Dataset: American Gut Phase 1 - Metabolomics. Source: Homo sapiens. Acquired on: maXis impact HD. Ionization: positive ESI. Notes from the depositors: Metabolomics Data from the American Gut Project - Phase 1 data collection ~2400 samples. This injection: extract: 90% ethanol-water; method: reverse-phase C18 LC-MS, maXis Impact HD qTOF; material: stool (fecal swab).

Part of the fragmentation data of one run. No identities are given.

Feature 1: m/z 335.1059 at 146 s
> x=177.041 y=4
> x=207.053 y=8
> x=233.074 y=6
> x=251.080 y=7
> x=275.111 y=13
> x=276.114 y=6
> x=277.097 y=8
> x=333.061 y=4
> x=333.116 y=100
> x=335.104 y=59

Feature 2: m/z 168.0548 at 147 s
> x=79.053 y=3
> x=84.960 y=7
> x=113.037 y=3
> x=126.045 y=7
> x=139.052 y=13
> x=148.057 y=7
> x=150.993 y=3
> x=151.017 y=3
> x=163.029 y=5
> x=168.054 y=100

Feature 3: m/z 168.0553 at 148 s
> x=84.960 y=5
> x=113.035 y=6
> x=126.042 y=15
> x=135.050 y=4
> x=139.050 y=15
> x=143.994 y=6
> x=145.018 y=4
> x=152.002 y=4
> x=155.046 y=4
> x=168.056 y=100

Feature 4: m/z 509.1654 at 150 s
> x=192.076 y=10
> x=229.065 y=10
> x=239.088 y=11
> x=309.133 y=10
> x=335.885 y=10
> x=390.945 y=15
> x=395.892 y=12
> x=413.209 y=10
> x=507.141 y=10
> x=509.160 y=100

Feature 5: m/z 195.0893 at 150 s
> x=89.058 y=13
> x=108.960 y=6
> x=124.047 y=4
> x=133.103 y=5
> x=135.043 y=16
> x=138.064 y=14
> x=142.980 y=6
> x=170.971 y=8
> x=195.089 y=100

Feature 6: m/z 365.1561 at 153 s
> x=132.106 y=4
> x=168.070 y=7
> x=182.080 y=5
> x=183.106 y=4
> x=284.142 y=4
> x=293.076 y=4
> x=317.061 y=4
> x=319.149 y=6
> x=363.162 y=100
> x=365.159 y=61

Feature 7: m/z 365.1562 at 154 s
> x=182.078 y=2
> x=305.157 y=7
> x=363.162 y=100
> x=365.157 y=49

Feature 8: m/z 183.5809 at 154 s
> x=97.970 y=26
> x=100.993 y=11
> x=113.962 y=11
> x=117.043 y=13
> x=139.055 y=14
> x=159.967 y=19
> x=160.056 y=11
> x=161.065 y=100
> x=163.028 y=25
> x=164.135 y=16

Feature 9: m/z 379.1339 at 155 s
> x=146.019 y=3
> x=177.041 y=3
> x=207.056 y=5
> x=251.084 y=7
> x=312.168 y=3
> x=319.135 y=14
> x=321.130 y=5
> x=333.145 y=3
> x=377.141 y=96
> x=379.132 y=100

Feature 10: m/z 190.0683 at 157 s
> x=99.990 y=4
> x=117.040 y=5
> x=126.974 y=6
> x=135.104 y=4
> x=146.039 y=4
> x=146.058 y=6
> x=152.060 y=7
> x=161.066 y=19
> x=168.053 y=4
> x=190.068 y=100

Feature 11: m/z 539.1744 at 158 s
> x=133.062 y=15
> x=205.103 y=11
> x=215.040 y=10
> x=277.041 y=13
> x=281.136 y=10
> x=342.213 y=15
> x=470.190 y=10
> x=502.163 y=11
> x=537.197 y=13
> x=539.179 y=100

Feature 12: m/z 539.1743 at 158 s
> x=169.978 y=11
> x=215.125 y=7
> x=384.060 y=7
> x=411.475 y=9
> x=431.070 y=8
> x=474.738 y=9
> x=499.840 y=10
> x=501.569 y=11
> x=521.910 y=9
> x=539.174 y=100

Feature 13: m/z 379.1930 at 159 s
> x=130.137 y=6
> x=190.082 y=5
> x=209.087 y=6
> x=261.155 y=5
> x=311.187 y=5
> x=316.142 y=5
> x=319.135 y=22
> x=342.160 y=6
> x=377.140 y=100
> x=379.196 y=32

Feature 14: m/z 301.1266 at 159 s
> x=162.079 y=6
> x=219.153 y=8
> x=226.103 y=9
> x=228.013 y=5
> x=236.955 y=5
> x=237.085 y=6
> x=283.174 y=12
> x=284.175 y=5
> x=299.168 y=6
> x=301.127 y=100

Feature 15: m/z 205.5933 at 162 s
> x=116.043 y=10
> x=133.106 y=11
> x=148.055 y=16
> x=161.041 y=9
> x=161.064 y=85
> x=163.027 y=45
> x=163.063 y=10
> x=183.077 y=100
> x=186.154 y=13
> x=189.043 y=15

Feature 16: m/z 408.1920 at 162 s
> x=349.183 y=60
> x=350.187 y=9
> x=408.193 y=100

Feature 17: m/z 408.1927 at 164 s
> x=349.142 y=3
> x=349.182 y=66
> x=350.186 y=12
> x=351.194 y=3
> x=408.192 y=100

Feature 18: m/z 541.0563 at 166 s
> x=108.046 y=2
> x=116.029 y=3
> x=128.106 y=2
> x=156.012 y=54
> x=157.014 y=4
> x=271.032 y=100
> x=272.035 y=17
> x=273.029 y=6

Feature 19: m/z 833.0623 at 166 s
> x=293.014 y=100
> x=294.011 y=9
> x=295.010 y=10
> x=311.026 y=5
> x=563.043 y=16
> x=564.042 y=4
> x=565.037 y=5

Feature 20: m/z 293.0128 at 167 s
> x=95.089 y=9
> x=97.069 y=12
> x=193.139 y=17
> x=199.968 y=9
> x=215.023 y=11
> x=228.102 y=14
> x=235.070 y=9
> x=261.117 y=10
> x=289.815 y=9
> x=293.016 y=100

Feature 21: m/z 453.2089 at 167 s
> x=220.953 y=2
> x=242.086 y=2
> x=295.062 y=2
> x=349.186 y=2
> x=378.077 y=2
> x=393.983 y=2
> x=450.969 y=2
> x=451.126 y=2
> x=451.215 y=57
> x=453.210 y=100

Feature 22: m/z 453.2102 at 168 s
> x=215.037 y=1
> x=231.083 y=2
> x=233.076 y=1
> x=347.139 y=1
> x=393.209 y=2
> x=407.188 y=2
> x=451.137 y=2
> x=451.216 y=61
> x=453.211 y=100

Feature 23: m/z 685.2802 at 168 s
> x=89.061 y=14
> x=133.083 y=17
> x=156.010 y=13
> x=177.112 y=14
> x=271.031 y=9
> x=415.255 y=100
> x=416.262 y=12
> x=430.112 y=8
> x=437.236 y=10
> x=622.018 y=10

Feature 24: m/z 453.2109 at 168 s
> x=393.210 y=12
> x=451.215 y=100
> x=453.213 y=15

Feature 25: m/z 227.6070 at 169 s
> x=139.051 y=26
> x=145.020 y=19
> x=161.065 y=83
> x=163.029 y=22
> x=183.079 y=33
> x=189.046 y=10
> x=191.030 y=10
> x=192.110 y=11
> x=205.094 y=100
> x=207.055 y=24

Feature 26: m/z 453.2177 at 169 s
> x=393.210 y=11
> x=394.211 y=3
> x=451.215 y=100
> x=453.219 y=7

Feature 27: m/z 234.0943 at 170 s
> x=139.053 y=24
> x=155.049 y=11
> x=159.052 y=13
> x=161.064 y=23
> x=174.072 y=16
> x=183.082 y=21
> x=189.125 y=12
> x=190.071 y=18
> x=205.096 y=11
> x=234.094 y=100

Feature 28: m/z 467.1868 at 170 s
> x=349.187 y=3
> x=407.189 y=13
> x=408.201 y=3
> x=465.194 y=100
> x=467.189 y=27

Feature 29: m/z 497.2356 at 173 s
> x=193.916 y=1
> x=212.108 y=1
> x=356.010 y=2
> x=369.768 y=1
> x=414.661 y=2
> x=449.132 y=1
> x=452.231 y=1
> x=494.224 y=2
> x=495.242 y=56
> x=497.237 y=100

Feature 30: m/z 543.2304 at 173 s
> x=233.077 y=12
> x=234.077 y=16
> x=251.078 y=12
> x=277.096 y=19
> x=303.119 y=10
> x=321.121 y=17
> x=497.154 y=9
> x=497.229 y=100
> x=498.236 y=13
> x=541.262 y=11

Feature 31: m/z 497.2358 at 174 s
> x=437.230 y=6
> x=438.243 y=2
> x=495.242 y=100
> x=497.234 y=100

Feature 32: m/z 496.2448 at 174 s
> x=437.237 y=46
> x=438.239 y=9
> x=439.242 y=3
> x=496.244 y=100

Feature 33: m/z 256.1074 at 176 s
> x=148.057 y=10
> x=161.063 y=13
> x=168.055 y=12
> x=174.074 y=8
> x=183.080 y=10
> x=205.093 y=9
> x=225.092 y=6
> x=227.102 y=22
> x=233.068 y=13
> x=256.108 y=100

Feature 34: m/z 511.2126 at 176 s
> x=393.209 y=3
> x=451.216 y=12
> x=452.220 y=3
> x=509.153 y=2
> x=509.220 y=100
> x=511.214 y=17

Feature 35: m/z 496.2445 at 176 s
> x=437.237 y=44
> x=438.243 y=7
> x=439.246 y=2
> x=496.245 y=100

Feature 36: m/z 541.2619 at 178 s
> x=177.052 y=1
> x=266.984 y=1
> x=302.828 y=2
> x=309.707 y=1
> x=419.314 y=2
> x=521.230 y=2
> x=521.868 y=1
> x=537.646 y=1
> x=539.267 y=38
> x=541.262 y=100

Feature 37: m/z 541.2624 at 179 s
> x=481.265 y=2
> x=539.266 y=71
> x=541.264 y=100

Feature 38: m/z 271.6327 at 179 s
> x=145.017 y=29
> x=174.073 y=34
> x=183.079 y=34
> x=189.043 y=42
> x=205.092 y=29
> x=207.055 y=45
> x=227.107 y=51
> x=233.069 y=30
> x=249.118 y=100
> x=251.079 y=42

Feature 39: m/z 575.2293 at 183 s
> x=178.120 y=5
> x=293.133 y=5
> x=517.211 y=7
> x=517.242 y=9
> x=543.297 y=5
> x=571.323 y=15
> x=572.029 y=5
> x=572.324 y=100
> x=573.318 y=17
> x=575.228 y=26

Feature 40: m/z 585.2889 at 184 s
> x=185.126 y=1
> x=205.094 y=1
> x=231.087 y=2
> x=311.157 y=1
> x=346.128 y=1
> x=389.939 y=1
> x=451.234 y=1
> x=488.921 y=1
> x=583.295 y=39
> x=585.288 y=100

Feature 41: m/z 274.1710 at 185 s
> x=89.059 y=66
> x=102.069 y=42
> x=117.994 y=22
> x=124.073 y=24
> x=133.087 y=100
> x=134.089 y=22
> x=146.098 y=25
> x=155.120 y=38
> x=177.112 y=41
> x=274.170 y=91

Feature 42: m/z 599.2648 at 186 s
> x=207.053 y=4
> x=227.079 y=5
> x=283.131 y=4
> x=399.846 y=4
> x=488.968 y=5
> x=539.269 y=10
> x=542.299 y=3
> x=597.166 y=4
> x=597.279 y=47
> x=599.270 y=100

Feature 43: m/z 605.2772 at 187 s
> x=89.062 y=5
> x=133.086 y=4
> x=163.062 y=4
> x=267.983 y=4
> x=269.131 y=4
> x=513.209 y=5
> x=569.163 y=4
> x=591.365 y=6
> x=602.168 y=4
> x=605.275 y=100

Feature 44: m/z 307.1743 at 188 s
> x=89.061 y=100
> x=133.087 y=51
> x=134.082 y=15
> x=144.076 y=35
> x=166.090 y=76
> x=177.110 y=37
> x=197.095 y=13
> x=221.138 y=37
> x=305.156 y=13
> x=307.174 y=32

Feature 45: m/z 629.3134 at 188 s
> x=129.057 y=1
> x=275.112 y=1
> x=308.007 y=2
> x=315.150 y=2
> x=444.531 y=2
> x=502.181 y=1
> x=561.543 y=2
> x=626.352 y=2
> x=627.322 y=39
> x=629.317 y=100

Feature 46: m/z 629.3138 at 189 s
> x=569.316 y=13
> x=570.313 y=4
> x=627.318 y=100
> x=629.317 y=47

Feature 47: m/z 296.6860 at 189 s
> x=80.055 y=24
> x=89.061 y=76
> x=102.066 y=9
> x=124.084 y=13
> x=133.086 y=100
> x=134.088 y=11
> x=155.101 y=26
> x=177.115 y=36
> x=221.135 y=12
> x=295.124 y=8

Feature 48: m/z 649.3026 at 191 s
> x=89.061 y=30
> x=133.086 y=52
> x=135.118 y=9
> x=370.236 y=13
> x=481.048 y=10
> x=526.853 y=10
> x=622.022 y=11
> x=645.242 y=9
> x=647.283 y=9
> x=649.302 y=100

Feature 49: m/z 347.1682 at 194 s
> x=149.993 y=5
> x=156.050 y=5
> x=182.027 y=3
> x=221.100 y=4
> x=235.089 y=4
> x=290.017 y=3
> x=295.094 y=9
> x=335.067 y=4
> x=345.163 y=8
> x=347.168 y=100

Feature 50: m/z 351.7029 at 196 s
> x=89.060 y=100
> x=90.064 y=6
> x=133.086 y=73
> x=134.087 y=8
> x=144.078 y=49
> x=166.092 y=33
> x=177.114 y=24
> x=188.103 y=29
> x=210.117 y=8
> x=221.140 y=14

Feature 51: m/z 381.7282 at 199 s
> x=89.060 y=54
> x=133.088 y=100
> x=144.077 y=19
> x=166.090 y=62
> x=177.115 y=38
> x=188.106 y=71
> x=210.117 y=36
> x=232.129 y=24
> x=362.225 y=21
> x=373.218 y=46

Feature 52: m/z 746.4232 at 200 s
> x=742.469 y=3
> x=743.322 y=2
> x=743.468 y=2
> x=746.423 y=100

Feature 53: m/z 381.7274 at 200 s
> x=89.061 y=100
> x=133.087 y=73
> x=144.077 y=37
> x=166.091 y=52
> x=177.113 y=30
> x=188.106 y=57
> x=210.117 y=37
> x=232.132 y=20
> x=373.212 y=44
> x=373.717 y=17

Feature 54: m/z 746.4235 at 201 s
> x=168.005 y=1
> x=184.101 y=1
> x=435.263 y=2
> x=622.025 y=2
> x=641.029 y=2
> x=742.478 y=3
> x=742.982 y=2
> x=743.505 y=2
> x=744.299 y=1
> x=746.423 y=100

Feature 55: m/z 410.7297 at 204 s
> x=89.058 y=38
> x=103.039 y=67
> x=133.084 y=100
> x=144.076 y=36
> x=195.097 y=61
> x=239.121 y=88
> x=261.139 y=89
> x=309.195 y=46
> x=402.202 y=75
> x=402.714 y=55

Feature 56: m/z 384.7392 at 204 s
> x=80.055 y=22
> x=89.061 y=96
> x=102.068 y=37
> x=111.079 y=12
> x=124.082 y=38
> x=133.086 y=100
> x=155.099 y=26
> x=177.113 y=67
> x=199.128 y=26
> x=221.140 y=13

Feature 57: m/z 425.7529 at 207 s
> x=89.059 y=100
> x=133.087 y=69
> x=144.079 y=46
> x=166.091 y=27
> x=177.113 y=45
> x=188.104 y=58
> x=210.116 y=29
> x=232.129 y=47
> x=417.242 y=70
> x=417.745 y=24

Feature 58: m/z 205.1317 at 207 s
> x=89.059 y=4
> x=130.023 y=5
> x=130.050 y=8
> x=163.033 y=9
> x=165.115 y=6
> x=178.019 y=7
> x=178.119 y=16
> x=205.132 y=100

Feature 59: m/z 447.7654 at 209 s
> x=89.060 y=100
> x=133.087 y=99
> x=144.078 y=24
> x=166.091 y=43
> x=177.114 y=40
> x=188.106 y=33
> x=210.114 y=55
> x=428.266 y=23
> x=439.253 y=58
> x=439.759 y=57

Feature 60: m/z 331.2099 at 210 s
> x=97.994 y=3
> x=98.987 y=3
> x=156.081 y=2
> x=171.065 y=2
> x=269.154 y=2
> x=287.117 y=2
> x=289.010 y=2
> x=329.137 y=4
> x=329.196 y=11
> x=331.210 y=100

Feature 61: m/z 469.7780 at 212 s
> x=89.060 y=100
> x=133.087 y=51
> x=144.078 y=31
> x=166.088 y=36
> x=177.111 y=32
> x=188.104 y=74
> x=210.120 y=41
> x=221.136 y=42
> x=254.144 y=29
> x=461.266 y=65

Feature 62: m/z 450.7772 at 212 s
> x=80.055 y=13
> x=89.059 y=100
> x=103.036 y=9
> x=124.079 y=30
> x=133.088 y=63
> x=146.099 y=15
> x=155.102 y=22
> x=177.114 y=41
> x=199.124 y=15
> x=330.954 y=11

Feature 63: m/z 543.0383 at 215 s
> x=266.012 y=22
> x=267.012 y=14
> x=276.008 y=19
> x=293.987 y=59
> x=310.991 y=22
> x=311.998 y=27
> x=355.972 y=100
> x=356.977 y=22
> x=357.968 y=51
> x=543.033 y=29

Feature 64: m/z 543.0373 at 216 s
> x=266.008 y=16
> x=276.008 y=19
> x=293.987 y=31
> x=295.981 y=19
> x=312.000 y=39
> x=313.998 y=18
> x=355.969 y=100
> x=356.979 y=26
> x=357.969 y=43
> x=358.974 y=23

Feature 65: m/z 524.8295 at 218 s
> x=89.060 y=69
> x=133.087 y=100
> x=166.087 y=14
> x=175.101 y=14
> x=177.114 y=48
> x=188.103 y=23
> x=221.139 y=17
> x=232.134 y=12
> x=265.162 y=13
> x=523.266 y=18

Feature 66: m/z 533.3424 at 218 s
> x=89.060 y=92
> x=133.088 y=85
> x=177.111 y=29
> x=188.105 y=23
> x=232.131 y=32
> x=265.169 y=29
> x=524.831 y=46
> x=525.330 y=29
> x=527.304 y=100
> x=527.801 y=46

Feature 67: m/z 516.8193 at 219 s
> x=89.061 y=70
> x=102.067 y=19
> x=117.101 y=12
> x=124.080 y=21
> x=133.086 y=79
> x=177.116 y=100
> x=178.114 y=14
> x=199.129 y=21
> x=201.093 y=11
> x=245.126 y=12

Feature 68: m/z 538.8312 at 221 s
> x=87.044 y=18
> x=89.061 y=57
> x=133.087 y=100
> x=155.099 y=51
> x=168.103 y=12
> x=177.114 y=39
> x=199.126 y=29
> x=219.123 y=11
> x=221.139 y=27
> x=265.172 y=15

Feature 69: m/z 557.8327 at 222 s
> x=80.054 y=24
> x=89.059 y=63
> x=133.087 y=100
> x=155.099 y=17
> x=177.112 y=46
> x=199.126 y=19
> x=221.135 y=23
> x=254.142 y=16
> x=265.162 y=16
> x=557.831 y=20

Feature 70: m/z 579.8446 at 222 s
> x=89.060 y=93
> x=133.087 y=100
> x=144.077 y=27
> x=166.089 y=52
> x=177.111 y=27
> x=568.862 y=45
> x=569.359 y=52
> x=571.334 y=50
> x=577.870 y=42
> x=579.847 y=79

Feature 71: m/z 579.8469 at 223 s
> x=89.059 y=91
> x=124.082 y=22
> x=133.086 y=86
> x=177.115 y=43
> x=210.119 y=22
> x=221.137 y=24
> x=569.355 y=25
> x=571.332 y=70
> x=577.362 y=26
> x=579.849 y=100

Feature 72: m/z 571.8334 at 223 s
> x=89.061 y=100
> x=131.072 y=23
> x=133.086 y=82
> x=175.105 y=20
> x=177.111 y=53
> x=178.114 y=21
> x=188.102 y=21
> x=199.128 y=37
> x=221.141 y=21
> x=232.129 y=22

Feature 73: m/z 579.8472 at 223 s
> x=89.061 y=82
> x=133.087 y=83
> x=177.112 y=93
> x=188.106 y=27
> x=221.140 y=38
> x=232.130 y=25
> x=569.356 y=30
> x=571.333 y=34
> x=571.830 y=35
> x=579.842 y=100

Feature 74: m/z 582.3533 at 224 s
> x=89.061 y=53
> x=133.087 y=100
> x=155.102 y=12
> x=164.104 y=10
> x=177.111 y=56
> x=199.121 y=18
> x=221.139 y=24
> x=243.150 y=10
> x=265.163 y=27
> x=580.357 y=13

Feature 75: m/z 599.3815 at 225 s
> x=89.059 y=95
> x=133.087 y=100
> x=177.113 y=53
> x=188.105 y=15
> x=221.143 y=19
> x=364.202 y=15
> x=522.165 y=16
> x=590.869 y=31
> x=593.361 y=17
> x=599.377 y=32

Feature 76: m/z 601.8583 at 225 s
> x=89.061 y=98
> x=133.086 y=100
> x=177.113 y=71
> x=221.137 y=31
> x=591.375 y=33
> x=593.342 y=43
> x=593.372 y=64
> x=593.847 y=54
> x=599.393 y=56
> x=601.853 y=53

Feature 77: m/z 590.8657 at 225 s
> x=89.059 y=50
> x=103.040 y=21
> x=133.088 y=100
> x=144.075 y=23
> x=177.112 y=66
> x=188.105 y=26
> x=221.138 y=27
> x=511.138 y=16
> x=568.842 y=16
> x=589.309 y=22

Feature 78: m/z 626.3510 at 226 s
> x=133.086 y=5
> x=289.944 y=5
> x=394.975 y=4
> x=541.012 y=9
> x=622.025 y=4
> x=623.032 y=100
> x=623.869 y=11
> x=624.029 y=24
> x=624.371 y=8
> x=626.355 y=20

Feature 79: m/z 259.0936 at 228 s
> x=116.116 y=5
> x=172.034 y=7
> x=183.102 y=4
> x=223.166 y=5
> x=242.151 y=4
> x=259.095 y=100

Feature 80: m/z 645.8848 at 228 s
> x=89.058 y=30
> x=133.086 y=100
> x=634.882 y=29
> x=637.369 y=80
> x=637.889 y=37
> x=638.369 y=34
> x=643.418 y=49
> x=643.916 y=38
> x=644.006 y=50
> x=645.879 y=91

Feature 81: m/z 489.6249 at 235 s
> x=89.059 y=73
> x=102.069 y=23
> x=133.088 y=81
> x=146.094 y=23
> x=168.109 y=16
> x=177.111 y=100
> x=188.106 y=20
> x=221.134 y=18
> x=243.158 y=20
> x=275.106 y=22

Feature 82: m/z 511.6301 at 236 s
> x=89.061 y=18
> x=133.085 y=33
> x=166.093 y=20
> x=177.113 y=11
> x=215.128 y=100
> x=243.156 y=8
> x=259.154 y=10
> x=475.286 y=9
> x=479.279 y=27
> x=497.294 y=15

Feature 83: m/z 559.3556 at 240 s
> x=197.130 y=16
> x=215.128 y=100
> x=216.131 y=14
> x=259.157 y=11
> x=303.181 y=17
> x=523.314 y=33
> x=524.313 y=19
> x=541.320 y=34
> x=557.650 y=11
> x=559.361 y=21

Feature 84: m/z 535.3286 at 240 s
> x=89.058 y=83
> x=102.067 y=31
> x=124.083 y=59
> x=133.085 y=100
> x=155.096 y=33
> x=177.111 y=43
> x=188.110 y=15
> x=221.137 y=18
> x=309.152 y=17
> x=533.252 y=31

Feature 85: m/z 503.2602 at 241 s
> x=171.120 y=8
> x=197.016 y=10
> x=200.024 y=8
> x=225.001 y=8
> x=295.070 y=10
> x=315.164 y=8
> x=337.122 y=8
> x=375.112 y=9
> x=489.305 y=9
> x=503.263 y=100

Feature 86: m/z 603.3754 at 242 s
> x=133.085 y=17
> x=197.117 y=12
> x=215.129 y=100
> x=216.131 y=10
> x=259.157 y=10
> x=303.179 y=19
> x=347.205 y=11
> x=567.347 y=19
> x=585.349 y=17
> x=603.377 y=27

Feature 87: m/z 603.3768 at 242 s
> x=89.058 y=14
> x=133.086 y=14
> x=215.128 y=100
> x=216.129 y=10
> x=241.147 y=12
> x=303.179 y=14
> x=567.336 y=19
> x=585.342 y=18
> x=586.354 y=9
> x=603.382 y=14

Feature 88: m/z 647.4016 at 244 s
> x=89.060 y=12
> x=177.117 y=10
> x=215.127 y=100
> x=216.131 y=16
> x=241.137 y=7
> x=259.157 y=18
> x=303.179 y=17
> x=611.369 y=7
> x=629.375 y=13
> x=643.996 y=14

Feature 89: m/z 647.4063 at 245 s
> x=89.060 y=11
> x=133.088 y=20
> x=215.128 y=100
> x=216.132 y=30
> x=303.180 y=12
> x=611.362 y=12
> x=622.686 y=10
> x=629.369 y=35
> x=645.019 y=9
> x=647.405 y=25

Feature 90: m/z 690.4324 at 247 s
> x=159.006 y=16
> x=215.128 y=100
> x=216.132 y=26
> x=259.153 y=19
> x=335.651 y=14
> x=385.201 y=12
> x=391.230 y=18
> x=656.391 y=14
> x=673.409 y=19
> x=690.430 y=44

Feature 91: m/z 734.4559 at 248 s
> x=89.058 y=18
> x=133.081 y=11
> x=177.113 y=11
> x=215.130 y=100
> x=236.087 y=11
> x=241.146 y=14
> x=303.171 y=12
> x=715.323 y=11
> x=717.416 y=11
> x=734.459 y=97

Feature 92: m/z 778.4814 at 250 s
> x=89.060 y=6
> x=126.093 y=7
> x=133.085 y=7
> x=215.130 y=72
> x=216.132 y=12
> x=241.144 y=8
> x=303.185 y=9
> x=347.219 y=14
> x=761.459 y=7
> x=778.487 y=100

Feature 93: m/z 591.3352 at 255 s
> x=89.057 y=27
> x=146.092 y=13
> x=157.096 y=13
> x=179.096 y=13
> x=181.999 y=12
> x=197.107 y=12
> x=244.160 y=13
> x=391.078 y=12
> x=513.115 y=11
> x=591.328 y=100

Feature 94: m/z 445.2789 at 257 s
> x=95.086 y=10
> x=149.139 y=10
> x=171.034 y=9
> x=221.107 y=10
> x=271.173 y=14
> x=285.112 y=11
> x=319.152 y=9
> x=383.133 y=11
> x=443.219 y=14
> x=445.280 y=100

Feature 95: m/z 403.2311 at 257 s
> x=183.065 y=11
> x=189.138 y=8
> x=241.112 y=8
> x=283.171 y=9
> x=295.179 y=10
> x=357.986 y=9
> x=367.193 y=9
> x=401.238 y=9
> x=401.286 y=9
> x=403.237 y=100

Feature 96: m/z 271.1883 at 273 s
> x=136.017 y=8
> x=146.983 y=11
> x=147.074 y=10
> x=163.111 y=8
> x=214.994 y=8
> x=215.149 y=11
> x=240.125 y=8
> x=252.125 y=10
> x=257.915 y=8
> x=271.191 y=100

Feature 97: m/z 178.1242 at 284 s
> x=74.931 y=7
> x=119.049 y=27
> x=128.953 y=6
> x=131.059 y=9
> x=160.077 y=7
> x=178.123 y=100

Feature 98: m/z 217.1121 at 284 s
> x=116.000 y=60
> x=175.099 y=48
> x=183.020 y=48
> x=186.935 y=74
> x=191.016 y=100
> x=194.985 y=40

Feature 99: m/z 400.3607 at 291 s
> x=191.110 y=8
> x=228.917 y=6
> x=273.211 y=6
> x=338.195 y=7
> x=359.998 y=7
> x=364.921 y=6
> x=366.992 y=9
> x=398.236 y=16
> x=398.349 y=13
> x=400.356 y=100

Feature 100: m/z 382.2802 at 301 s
> x=84.079 y=3
> x=89.056 y=3
> x=171.138 y=100
> x=172.143 y=11
> x=187.152 y=3
> x=319.223 y=4
> x=323.159 y=3
> x=343.135 y=4
> x=365.249 y=7
> x=370.039 y=3
